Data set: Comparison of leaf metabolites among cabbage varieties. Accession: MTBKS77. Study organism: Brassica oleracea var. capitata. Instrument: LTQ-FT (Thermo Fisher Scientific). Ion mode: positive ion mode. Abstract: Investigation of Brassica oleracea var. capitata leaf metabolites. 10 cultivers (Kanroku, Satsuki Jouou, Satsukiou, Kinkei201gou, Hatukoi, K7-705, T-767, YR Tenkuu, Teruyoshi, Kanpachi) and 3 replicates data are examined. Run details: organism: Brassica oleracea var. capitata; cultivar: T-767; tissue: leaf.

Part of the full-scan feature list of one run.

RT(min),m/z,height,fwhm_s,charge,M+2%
38.15,235.173,1.2e4,30,-,-
38.18,249.206,1.8e4,12,-,-
38.18,223.624,1.0e4,12,-,-
38.18,540.621,6.5e3,7,-,-
38.21,223.624,1.1e4,25,-,-
38.21,143.118,9.1e3,38,-,-
38.24,341.250,1.2e4,36,-,-
38.24,811.440,6.8e3,36,-,-
38.29,376.288,8.6e3,41,-,-
38.32,551.351,3.4e4,68,-,-
38.32,1133.741,1.5e4,126,-,-
38.32,726.345,1.3e4,36,-,-
38.38,381.035,3.4e4,27,-,-
38.38,379.044,7.1e3,12,-,-
38.38,1120.650,6.3e3,11,-,-
38.41,610.273,2.3e4,26,-,-
38.41,611.264,7.8e3,46,-,-
38.44,309.997,2.2e4,23,-,-
38.44,1126.687,1.6e4,164,-,-
38.44,1125.603,7.4e3,18,-,-
38.47,327.271,1.1e4,27,-,-
38.47,377.047,9.0e3,18,-,-
38.47,311.994,8.1e3,23,-,-
38.50,728.365,1.6e4,26,-,-
38.50,223.625,1.0e4,11,-,-
38.50,235.186,6.9e3,34,-,-
38.53,308.000,2.2e4,51,-,-
38.56,249.206,2.0e4,28,-,-
38.59,541.281,4.1e4,28,-,-
38.59,382.029,2.2e4,17,-,-
38.59,309.997,1.5e4,9,-,-
38.59,480.157,1.3e4,22,-,-
38.59,315.092,1.2e4,13,-,-
38.59,811.877,8.9e3,33,-,-
38.62,540.604,1.8e4,32,-,-
38.65,811.903,1.3e4,38,-,-
38.65,810.955,1.0e4,42,-,-
38.65,726.391,7.2e3,46,-,-
38.65,324.207,6.9e3,13,-,-
38.69,1104.705,1.1e4,48,-,-
